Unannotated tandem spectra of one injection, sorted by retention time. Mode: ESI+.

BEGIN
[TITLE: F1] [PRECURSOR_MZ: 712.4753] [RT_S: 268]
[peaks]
239.138 = 100
338.210 = 85
689.508 = 55
211.143 = 39
434.346 = 36
140.068 = 29
310.213 = 24
435.353 = 20
636.372 = 19
604.458 = 16
690.507 = 14
240.141 = 14
605.459 = 14
123.042 = 13
END

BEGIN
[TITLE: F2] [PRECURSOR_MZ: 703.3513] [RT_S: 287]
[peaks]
703.352 = 100
701.372 = 40
571.272 = 34
441.214 = 28
137.056 = 25
399.198 = 21
197.076 = 18
123.040 = 14
181.079 = 13
255.119 = 13
529.275 = 12
397.178 = 12
439.194 = 10
237.114 = 9
END

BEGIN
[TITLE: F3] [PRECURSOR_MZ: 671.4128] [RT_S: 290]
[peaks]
241.154 = 100
312.192 = 87
369.215 = 80
411.263 = 77
355.196 = 66
567.352 = 63
213.124 = 63
468.280 = 58
539.320 = 55
624.372 = 53
227.137 = 51
313.192 = 43
327.202 = 38
482.295 = 37
END

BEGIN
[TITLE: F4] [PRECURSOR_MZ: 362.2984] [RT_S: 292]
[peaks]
340.320 = 100
283.262 = 81
102.090 = 70
123.116 = 45
302.196 = 34
284.268 = 19
341.324 = 16
202.107 = 16
128.105 = 10
81.069 = 9
362.301 = 8
145.047 = 8
179.073 = 6
234.177 = 6
END

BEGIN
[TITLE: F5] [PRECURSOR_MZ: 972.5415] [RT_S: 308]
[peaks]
320.161 = 100
445.244 = 78
346.176 = 54
360.193 = 44
638.387 = 34
774.455 = 30
542.297 = 30
539.314 = 21
502.269 = 20
199.107 = 20
397.246 = 19
446.251 = 17
756.434 = 15
841.490 = 14
END

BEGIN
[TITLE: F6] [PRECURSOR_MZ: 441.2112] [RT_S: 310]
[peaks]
340.322 = 100
283.264 = 62
341.323 = 22
300.290 = 16
102.090 = 12
284.266 = 11
384.347 = 3
123.117 = 3
END

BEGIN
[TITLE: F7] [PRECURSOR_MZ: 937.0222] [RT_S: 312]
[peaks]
263.138 = 100
445.246 = 64
346.175 = 34
624.374 = 28
383.184 = 22
360.194 = 21
199.107 = 15
264.141 = 14
446.247 = 12
841.485 = 12
625.370 = 12
539.317 = 11
318.182 = 10
397.244 = 10
END

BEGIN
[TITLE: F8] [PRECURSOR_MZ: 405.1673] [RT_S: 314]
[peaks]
405.167 = 100
97.066 = 7
125.058 = 4
95.083 = 4
179.101 = 4
403.280 = 4
119.083 = 4
277.179 = 4
291.154 = 4
END

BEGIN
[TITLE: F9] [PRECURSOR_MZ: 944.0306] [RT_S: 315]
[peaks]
263.139 = 100
445.246 = 56
346.177 = 44
638.383 = 40
360.192 = 22
639.392 = 19
446.247 = 17
347.175 = 15
539.321 = 14
397.240 = 12
199.106 = 12
842.487 = 10
841.486 = 9
264.143 = 9
END

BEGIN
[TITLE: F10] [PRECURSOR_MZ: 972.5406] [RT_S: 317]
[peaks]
334.177 = 100
445.246 = 79
360.192 = 50
346.177 = 50
542.294 = 35
624.373 = 32
516.285 = 31
397.243 = 22
841.486 = 20
625.373 = 18
446.250 = 18
539.317 = 17
199.108 = 16
756.432 = 15
END

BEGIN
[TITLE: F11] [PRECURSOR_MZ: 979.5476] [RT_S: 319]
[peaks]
334.175 = 100
445.244 = 82
346.176 = 48
360.191 = 42
638.387 = 33
542.297 = 32
516.280 = 23
335.179 = 19
446.247 = 18
841.481 = 17
199.107 = 16
543.299 = 14
639.390 = 13
539.318 = 13
END

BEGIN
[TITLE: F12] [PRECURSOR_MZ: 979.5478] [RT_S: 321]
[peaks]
445.243 = 100
334.175 = 90
360.192 = 72
346.173 = 68
638.388 = 48
542.292 = 38
199.106 = 32
335.184 = 28
361.195 = 25
756.439 = 23
516.279 = 22
543.308 = 20
318.180 = 19
123.041 = 17
END

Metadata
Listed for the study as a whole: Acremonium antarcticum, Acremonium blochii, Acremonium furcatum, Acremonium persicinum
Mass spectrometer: impact HD
Preparation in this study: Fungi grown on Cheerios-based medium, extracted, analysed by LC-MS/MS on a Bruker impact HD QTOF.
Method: LC-MS/MS, Bruker impact HD
Medium: Cheerios-based medium
Study: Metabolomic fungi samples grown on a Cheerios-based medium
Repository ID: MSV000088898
